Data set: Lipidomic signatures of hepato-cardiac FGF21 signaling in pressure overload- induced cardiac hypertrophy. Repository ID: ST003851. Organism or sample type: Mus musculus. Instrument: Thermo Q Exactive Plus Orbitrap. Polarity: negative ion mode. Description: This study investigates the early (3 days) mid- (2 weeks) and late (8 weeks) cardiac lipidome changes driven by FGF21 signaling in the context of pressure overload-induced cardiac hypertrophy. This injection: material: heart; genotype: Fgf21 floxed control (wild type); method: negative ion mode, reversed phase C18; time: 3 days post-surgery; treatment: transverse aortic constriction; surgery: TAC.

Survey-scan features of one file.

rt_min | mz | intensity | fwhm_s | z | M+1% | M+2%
10.01 | 509.0245 | 6.9e4 | 36 | - | - | -
10.01 | 483.0455 | 6.7e4 | 33 | - | - | -
10.02 | 582.5306 | 1.7e5 | 56 | - | - | -
10.02 | 216.9924 | 8.7e4 | 63 | - | - | -
10.02 | 348.9935 | 6.4e4 | 35 | - | - | -
10.03 | 513.0194 | 7.7e4 | 60 | - | - | -
10.03 | 581.0250 | 6.4e4 | 11 | - | - | -
10.04 | 834.5286 | 3.1e5 | 20 | 1 | 53 | -
10.04 | 567.0285 | 7.9e4 | 46 | - | - | -
10.04 | 906.4331 | 6.9e4 | 12 | - | - | -
10.04 | 367.0211 | 6.5e4 | 4 | - | - | -
10.05 | 555.0293 | 7.4e4 | 13 | - | - | -
10.05 | 627.0293 | 7.1e4 | 64 | - | - | -
10.05 | 585.0193 | 6.5e4 | 7 | - | - | -
10.07 | 231.9313 | 1.6e5 | 15 | - | - | -
10.07 | 767.2367 | 8.5e4 | 11 | - | - | -
10.07 | 575.0164 | 8.3e4 | 10 | - | - | -
10.07 | 712.5297 | 8.2e4 | 15 | - | - | -
10.07 | 235.0031 | 7.7e4 | 13 | - | - | -
10.07 | 531.0098 | 7.4e4 | 7 | - | - | -
10.07 | 573.0572 | 6.9e4 | 4 | - | - | -
10.07 | 418.9969 | 6.6e4 | 28 | - | - | -
10.08 | 910.4315 | 1.1e5 | 10 | - | - | -
10.08 | 911.4324 | 1.0e5 | 9 | - | - | -
10.08 | 909.4315 | 9.3e4 | 11 | - | - | -
10.08 | 317.0069 | 8.1e4 | 16 | - | - | -
10.08 | 449.0238 | 7.5e4 | 33 | - | - | -
10.08 | 171.0188 | 7.4e4 | 6 | - | - | -
10.08 | 249.0156 | 6.7e4 | 37 | - | - | -
10.09 | 763.5699 | 1.9e5 | 19 | - | - | -
10.09 | 331.0229 | 8.8e4 | 9 | - | - | -
10.09 | 653.0448 | 7.8e4 | 22 | - | - | -
10.09 | 267.0099 | 7.7e4 | 16 | - | - | -
10.09 | 187.9408 | 7.7e4 | 15 | - | - | -
10.09 | 609.0389 | 7.4e4 | 58 | - | - | -
10.10 | 914.4716 | 3.2e5 | 19 | - | - | -
10.10 | 801.5654 | 2.6e5 | 11 | 1 | 39 | -
10.10 | 912.4316 | 1.6e5 | 11 | - | - | -
10.10 | 603.0479 | 8.5e4 | 63 | - | - | -
10.10 | 870.4754 | 7.8e4 | 11 | - | - | -
10.10 | 755.0560 | 7.1e4 | 14 | - | - | -
10.10 | 327.2337 | 7.1e4 | 12 | - | - | -
10.10 | 649.0327 | 6.4e4 | 29 | - | - | -
10.10 | 607.0419 | 6.3e4 | 23 | - | - | -
10.12 | 541.0506 | 9.7e4 | 13 | - | - | -
10.12 | 473.0260 | 7.0e4 | 11 | - | - | -
10.13 | 431.0164 | 8.9e4 | 15 | - | - | -
10.13 | 765.8401 | 8.1e4 | 8 | 1 | 55 | -
10.13 | 363.0296 | 7.6e4 | 19 | - | - | -
10.13 | 539.0162 | 7.2e4 | 10 | - | - | -
10.13 | 509.0444 | 7.0e4 | 22 | - | - | -
10.14 | 212.9972 | 7.2e4 | 4 | - | - | -
10.14 | 523.0230 | 6.7e4 | 37 | - | - | -
10.14 | 581.0444 | 6.6e4 | 50 | - | - | -
10.14 | 563.0164 | 6.6e4 | 57 | - | - | -
10.14 | 549.0381 | 6.6e4 | 105 | - | - | -
10.14 | 525.0561 | 6.5e4 | 23 | - | - | -
10.14 | 601.0514 | 6.3e4 | 14 | - | - | -
10.15 | 325.1849 | 1.3e5 | 56 | - | - | -
10.15 | 810.5671 | 9.5e4 | 10 | 1 | 77 | -
10.15 | 545.0258 | 8.0e4 | 23 | - | - | -
10.15 | 687.0305 | 6.8e4 | 14 | - | - | -
10.15 | 285.0006 | 6.5e4 | 16 | - | - | -
10.16 | 559.0221 | 1.2e5 | 11 | - | - | -
10.16 | 589.0321 | 7.0e4 | 65 | - | - | -
10.16 | 573.0202 | 6.4e4 | 9 | - | - | -
10.16 | 641.0254 | 6.4e4 | 17 | - | - | -
10.17 | 842.4653 | 1.5e5 | 13 | 1 | 64 | -
10.17 | 635.0544 | 6.6e4 | 16 | - | - | -
10.17 | 363.0097 | 6.6e4 | 21 | - | - | -
10.18 | 152.9956 | 9.8e4 | 9 | - | - | -
10.18 | 157.8997 | 8.2e4 | 18 | - | - | -
10.18 | 890.4665 | 7.5e4 | 9 | - | - | -
10.18 | 445.0122 | 7.0e4 | 65 | - | - | -
10.18 | 698.5041 | 6.4e4 | 11 | - | - | -
10.19 | 619.0419 | 7.7e4 | 19 | - | - | -
10.20 | 349.0135 | 1.2e5 | 18 | - | - | -
10.20 | 183.0065 | 7.9e4 | 60 | - | - | -
10.20 | 874.4712 | 7.0e4 | 17 | 1 | 78 | -
10.20 | 161.9124 | 6.7e4 | 16 | - | - | -
10.20 | 417.0010 | 6.7e4 | 17 | - | - | -
10.20 | 703.0425 | 6.4e4 | 24 | - | - | -
10.21 | 224.9979 | 7.6e4 | 46 | - | - | -
10.21 | 266.9900 | 7.2e4 | 35 | - | - | -
10.22 | 201.8582 | 2.6e5 | 24 | - | - | -
10.22 | 905.4410 | 1.0e5 | 10 | - | - | -
10.22 | 205.0086 | 9.4e4 | 26 | - | - | -
10.22 | 860.5435 | 7.4e4 | 8 | - | - | -
10.22 | 185.0022 | 7.2e4 | 57 | - | - | -
10.22 | 599.0353 | 6.8e4 | 72 | - | - | -
10.22 | 595.0231 | 6.5e4 | 52 | - | - | -
10.22 | 615.0465 | 6.5e4 | 30 | - | - | -
10.24 | 940.4878 | 1.1e5 | 8 | - | - | -
10.24 | 230.9880 | 7.5e4 | 9 | - | - | -
10.24 | 319.0027 | 7.2e4 | 27 | - | - | -
10.24 | 367.0204 | 6.7e4 | 22 | - | - | -
10.24 | 385.0313 | 6.4e4 | 14 | - | - | -
10.26 | 212.9102 | 2.8e5 | 20 | - | - | -
10.26 | 207.0043 | 7.4e4 | 20 | - | - | -
10.26 | 477.0183 | 7.2e4 | 24 | - | - | -
10.26 | 217.0088 | 6.7e4 | 61 | - | - | -
10.28 | 840.6138 | 1.6e5 | 12 | 1 | 62 | -
10.28 | 259.9011 | 8.0e4 | 25 | - | - | -
10.30 | 336.9935 | 6.3e4 | 23 | - | - | -
10.31 | 818.5725 | 1.7e5 | 10 | 1 | 54 | -
10.31 | 291.0076 | 1.5e5 | 20 | - | - | -
10.31 | 301.9560 | 8.0e4 | 12 | - | - | -
10.32 | 820.5861 | 1.3e5 | 10 | 1 | 51 | -
10.32 | 273.0170 | 1.1e5 | 25 | - | - | -
10.32 | 245.0042 | 8.5e4 | 25 | - | - | -
10.33 | 287.9040 | 1.1e5 | 8 | - | - | -
10.33 | 173.9251 | 1.1e5 | 12 | - | - | -
10.33 | 194.9879 | 8.1e4 | 27 | - | - | -
10.33 | 770.5722 | 7.1e4 | 9 | - | - | -
10.34 | 332.8274 | 1.2e5 | 8 | - | - | -
10.34 | 314.8611 | 7.4e4 | 10 | - | - | -
10.35 | 868.6089 | 1.6e5 | 11 | 1 | 52 | -
10.35 | 199.8503 | 1.2e5 | 8 | - | - | -
10.35 | 206.9720 | 9.8e4 | 15 | - | - | -
10.35 | 257.0053 | 6.8e4 | 28 | - | - | -
10.35 | 696.5075 | 6.6e4 | 17 | - | - | -
10.35 | 178.9768 | 6.5e4 | 15 | - | - | -
10.36 | 341.8581 | 1.9e5 | 10 | - | - | -
10.36 | 215.8454 | 1.9e5 | 9 | - | - | -
10.36 | 198.8636 | 1.5e5 | 23 | - | - | -
10.36 | 953.4860 | 7.1e4 | 11 | 1 | 54 | -
10.36 | 353.0047 | 7.0e4 | 23 | - | - | -
10.36 | 298.9964 | 6.6e4 | 25 | - | - | -
10.36 | 252.9906 | 6.3e4 | 61 | - | - | -
10.38 | 193.9258 | 3.0e5 | 62 | - | - | -
10.38 | 222.8839 | 9.3e4 | 18 | - | - | -
10.38 | 308.9982 | 9.1e4 | 22 | - | - | -
10.38 | 343.8535 | 7.0e4 | 11 | - | - | -
10.39 | 834.6037 | 1.5e5 | 10 | 1 | 53 | -
10.39 | 695.5047 | 1.3e5 | 17 | - | - | -
10.39 | 284.9971 | 7.9e4 | 58 | - | - | -
10.39 | 180.9725 | 7.8e4 | 12 | - | - | -
10.39 | 164.9958 | 6.6e4 | 20 | - | - | -
10.41 | 245.0042 | 8.2e4 | 4 | - | - | -
10.42 | 712.5299 | 2.2e5 | 12 | 1 | 53 | -
10.42 | 152.9958 | 9.4e4 | 19 | - | - | -
10.42 | 429.0372 | 6.3e4 | 27 | - | - | -
10.43 | 187.9773 | 9.8e4 | 12 | - | - | -
10.43 | 332.9986 | 7.6e4 | 26 | - | - | -
10.43 | 389.0062 | 6.9e4 | 23 | - | - | -
10.44 | 1029.5390 | 6.5e4 | 7 | - | - | -
10.45 | 159.9776 | 1.5e5 | 42 | - | - | -
10.45 | 368.9999 | 8.7e4 | 26 | - | - | -
10.47 | 212.9974 | 1.1e5 | 20 | - | - | -
10.47 | 230.9883 | 8.1e4 | 14 | - | - | -
10.47 | 245.0042 | 7.9e4 | 6 | - | - | -
10.48 | 890.4711 | 1.4e5 | 12 | - | - | -
10.48 | 810.5288 | 9.8e4 | 10 | 1 | 46 | -
10.49 | 816.6334 | 2.8e5 | 12 | 1 | 29 | -
10.49 | 335.0142 | 7.5e4 | 23 | - | - | -
10.49 | 707.0535 | 6.3e4 | 12 | - | - | -
10.51 | 1486.0857 | 1.1e5 | 8 | 1 | 79 | 55
10.52 | 221.0037 | 7.0e4 | 32 | - | - | -
10.53 | 840.4709 | 1.1e5 | 6 | - | - | -
10.53 | 481.3330 | 7.3e4 | 60 | - | - | -
10.53 | 491.0169 | 6.6e4 | 4 | - | - | -
10.54 | 559.0413 | 9.3e4 | 23 | - | - | -
10.54 | 221.1178 | 6.4e4 | 20 | - | - | -
10.55 | 637.0504 | 7.0e4 | 13 | - | - | -
10.55 | 235.0031 | 6.5e4 | 9 | - | - | -
10.56 | 838.5972 | 3.0e5 | 16 | 1 | 49 | -
10.56 | 299.0163 | 6.7e4 | 17 | - | - | -
10.57 | 509.0444 | 6.6e4 | 31 | - | - | -
10.58 | 152.9955 | 6.4e4 | 6 | - | - | -
10.59 | 752.5526 | 2.5e5 | 11 | 1 | 24 | -
10.59 | 521.0445 | 7.0e4 | 20 | - | - | -
10.59 | 868.4822 | 6.8e4 | 9 | - | - | -
10.60 | 920.4357 | 1.6e5 | 10 | 1 | 56 | 50
10.60 | 919.4380 | 1.4e5 | 9 | - | - | -
10.62 | 850.4694 | 2.2e5 | 11 | 1 | 57 | -
10.62 | 339.2007 | 8.5e4 | 58 | - | - | -
10.62 | 663.0492 | 7.2e4 | 6 | - | - | -
10.62 | 363.0294 | 6.7e4 | 16 | - | - | -
10.63 | 710.5045 | 2.8e5 | 12 | 1 | 52 | -
10.63 | 613.5168 | 1.2e5 | 13 | 1 | 39 | -
10.63 | 775.2501 | 1.1e5 | 8 | - | - | -
10.63 | 893.4443 | 1.0e5 | 6 | 1 | 70 | -
10.63 | 645.0570 | 7.7e4 | 10 | - | - | -
10.63 | 348.9937 | 7.7e4 | 24 | - | - | -
10.63 | 645.0197 | 6.8e4 | 9 | - | - | -
10.63 | 539.0351 | 6.8e4 | 150 | - | - | -
10.63 | 477.0382 | 6.8e4 | 29 | - | - | -
10.63 | 639.0475 | 6.5e4 | 8 | - | - | -
10.64 | 914.4372 | 1.0e5 | 11 | 1 | 73 | 66
10.64 | 773.8369 | 9.1e4 | 10 | - | - | -
10.64 | 815.6008 | 7.4e4 | 18 | - | - | -
10.64 | 164.9956 | 6.9e4 | 7 | - | - | -
10.64 | 285.0006 | 6.6e4 | 17 | - | - | -
10.65 | 918.4368 | 1.2e5 | 11 | - | - | -
10.65 | 317.0068 | 9.0e4 | 10 | - | - | -
10.65 | 331.0229 | 8.9e4 | 5 | - | - | -
10.65 | 649.0511 | 7.0e4 | 11 | - | - | -
10.65 | 597.0386 | 6.4e4 | 9 | - | - | -
10.65 | 537.0385 | 6.4e4 | 20 | - | - | -
10.67 | 880.4805 | 1.2e5 | 8 | - | - | -
